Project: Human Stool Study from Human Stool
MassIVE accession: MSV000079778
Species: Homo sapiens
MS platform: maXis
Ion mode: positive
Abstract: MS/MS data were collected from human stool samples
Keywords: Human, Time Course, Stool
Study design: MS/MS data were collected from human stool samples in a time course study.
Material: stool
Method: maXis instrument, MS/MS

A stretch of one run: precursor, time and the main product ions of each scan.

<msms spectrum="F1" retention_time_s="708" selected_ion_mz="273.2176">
<mz>93.069 96.081 97.059 111.077 119.086 123.077 131.080 133.099 135.078 135.113 145.097 157.096 160.113 160.974 161.092 161.133 163.111 163.145 165.090 171.112 173.129 174.899 187.110 188.116 189.161 196.971 201.160 204.149 207.145 215.173 217.154 223.000 231.123 256.257 258.192 273.216</mz>
<intensity>11 11 12 21 12 19 13 18 19 12 19 19 11 13 11 11 14 11 11 11 12 12 11 17 14 14 20 11 13 13 12 11 12 15 19 100</intensity>
</msms>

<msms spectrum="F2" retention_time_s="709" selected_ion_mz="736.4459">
<mz>116.016 130.048 148.079 162.020 165.034 165.088 166.092 179.046 180.044 181.042 233.055 241.067 245.059 251.081 290.079 305.239 308.087 309.089 310.083 311.085 312.197 351.245 352.241 358.177 377.264 378.258 379.274 380.279 401.271 402.250 405.290 406.293 407.302 413.660 520.264 734.474</mz>
<intensity>3 5 4 28 4 45 7 57 6 4 25 4 5 3 5 4 100 16 9 6 4 4 4 4 9 3 10 4 7 3 32 5 4 3 3 4</intensity>
</msms>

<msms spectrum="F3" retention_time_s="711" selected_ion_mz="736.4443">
<mz>109.044 130.051 137.091 142.028 144.010 162.019 165.090 166.094 179.046 180.046 181.045 233.054 234.055 245.057 254.933 274.110 291.057 308.085 309.089 310.091 337.201 350.271 351.244 352.248 377.261 378.262 378.323 379.276 380.281 394.253 401.258 405.292 406.296 407.300 452.654 734.480</mz>
<intensity>6 5 5 6 6 37 78 21 76 9 12 39 10 7 5 9 5 100 15 11 5 6 19 8 26 11 5 46 22 6 10 48 14 8 5 5</intensity>
</msms>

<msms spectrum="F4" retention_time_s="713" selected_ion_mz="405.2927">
<mz>97.060 107.084 121.096 133.099 135.116 140.042 145.090 148.120 151.142 157.019 175.070 193.049 193.102 203.117 205.153 209.023 210.024 228.977 229.034 229.058 234.115 248.002 250.991 252.126 265.987 290.219 318.144 321.191 329.194 337.206 338.374 341.019 343.248 363.312 403.276 405.290</mz>
<intensity>5 6 5 8 4 5 5 5 5 6 4 6 5 5 5 6 5 5 5 5 5 6 5 5 5 5 5 5 6 8 5 5 7 5 77 100</intensity>
</msms>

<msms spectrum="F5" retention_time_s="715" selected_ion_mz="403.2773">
<mz>93.867 107.085 133.066 134.987 135.114 136.053 136.072 143.007 145.099 149.126 151.074 162.132 166.996 187.073 192.169 201.074 209.158 218.171 229.127 231.202 251.073 251.192 263.952 271.023 284.089 310.070 317.203 328.181 333.147 337.198 343.252 357.734 371.139 398.731 401.262 403.275</mz>
<intensity>3 3 4 2 4 2 2 2 2 2 3 2 2 2 2 3 2 3 2 2 3 3 2 2 3 2 3 2 2 4 3 3 2 2 3 100</intensity>
</msms>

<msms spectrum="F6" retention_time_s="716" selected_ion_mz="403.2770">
<mz>97.103 107.082 112.119 119.083 131.000 141.962 142.943 144.987 155.006 156.989 163.111 171.119 174.012 178.129 207.042 209.043 217.189 219.014 220.139 220.815 221.131 230.202 231.202 232.209 235.175 236.075 282.135 287.228 327.299 337.202 337.256 343.267 373.260 383.393 386.435 403.277</mz>
<intensity>3 3 4 3 4 3 3 3 4 3 3 4 3 4 4 3 3 3 3 4 3 3 3 3 3 3 3 3 4 4 4 3 3 4 3 100</intensity>
</msms>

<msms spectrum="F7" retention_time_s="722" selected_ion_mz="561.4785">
<mz>95.085 109.101 121.100 123.116 133.096 135.115 147.115 151.148 157.100 161.131 165.127 173.129 187.147 217.198 221.143 223.167 251.198 263.233 265.214 279.227 280.218 289.250 293.245 304.272 307.258 317.245 335.288 389.308 391.351 399.316 405.366 459.363 543.467 544.475 559.398 561.478</mz>
<intensity>18 31 13 17 17 29 18 14 14 13 14 22 12 15 22 13 14 15 14 31 15 13 17 16 20 15 13 14 28 16 34 13 58 29 30 100</intensity>
</msms>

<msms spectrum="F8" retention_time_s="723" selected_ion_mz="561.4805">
<mz>95.087 123.084 123.114 133.105 135.118 136.114 137.094 149.136 152.149 165.086 167.115 175.147 181.116 184.072 187.147 189.166 201.162 209.164 263.232 265.212 279.230 293.240 321.271 337.254 350.302 391.347 405.370 427.344 449.357 460.384 477.386 525.458 543.465 544.485 559.388 561.479</mz>
<intensity>16 21 33 13 20 14 31 30 14 19 14 26 17 16 15 16 14 25 22 28 24 22 27 14 14 29 22 19 31 21 34 31 32 17 33 100</intensity>
</msms>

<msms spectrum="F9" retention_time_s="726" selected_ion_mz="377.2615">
<mz>113.061 125.021 127.078 128.986 139.005 142.998 152.999 153.019 155.013 157.016 159.113 167.007 169.016 170.990 172.987 173.003 174.990 181.052 184.984 185.006 186.025 189.002 195.066 197.042 201.019 203.016 204.021 209.003 215.015 226.037 277.249 295.262 334.161 335.152 337.169 377.261</mz>
<intensity>18 12 5 5 7 11 5 7 7 6 6 6 5 10 5 7 11 7 8 13 7 7 5 5 10 11 6 6 7 8 9 10 8 7 7 100</intensity>
</msms>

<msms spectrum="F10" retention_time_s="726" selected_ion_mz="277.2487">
<mz>84.895 91.059 95.047 95.084 96.050 96.066 105.069 109.064 111.078 113.058 121.030 121.105 123.070 131.087 133.097 135.116 137.136 146.100 149.023 149.061 151.103 158.951 175.138 184.990 188.967 190.937 191.151 204.132 221.134 236.048 237.105 247.014 261.121 275.279 275.326 277.247</mz>
<intensity>7 11 18 9 9 9 7 10 8 8 15 9 7 9 8 11 7 8 100 7 7 7 7 10 7 8 10 9 11 7 8 8 8 8 7 10</intensity>
</msms>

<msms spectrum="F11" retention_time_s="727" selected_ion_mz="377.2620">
<mz>77.885 109.099 113.058 124.964 125.020 143.001 152.997 154.025 154.998 157.010 167.010 170.990 174.987 183.028 184.988 185.010 185.979 186.011 189.000 190.007 191.183 192.027 194.050 199.023 203.020 213.048 225.037 239.049 255.060 264.085 266.094 280.087 295.261 334.168 337.161 377.263</mz>
<intensity>10 8 19 8 19 14 13 8 13 13 9 14 13 10 13 19 8 8 25 9 8 9 11 10 9 8 12 11 9 9 11 8 10 15 11 100</intensity>
</msms>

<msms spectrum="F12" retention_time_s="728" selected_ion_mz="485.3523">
<mz>121.097 122.113 135.104 149.129 153.001 155.014 160.977 173.863 174.005 177.024 177.170 182.029 198.125 198.910 208.098 212.999 213.023 223.081 233.074 236.020 254.112 257.224 261.185 265.242 288.080 292.983 320.261 347.796 381.155 399.405 402.690 435.336 451.349 465.327 483.340 485.353</mz>
<intensity>10 4 4 5 4 4 4 4 4 4 4 4 4 5 4 4 4 4 4 4 5 4 4 4 4 4 4 4 4 4 4 4 4 4 15 100</intensity>
</msms>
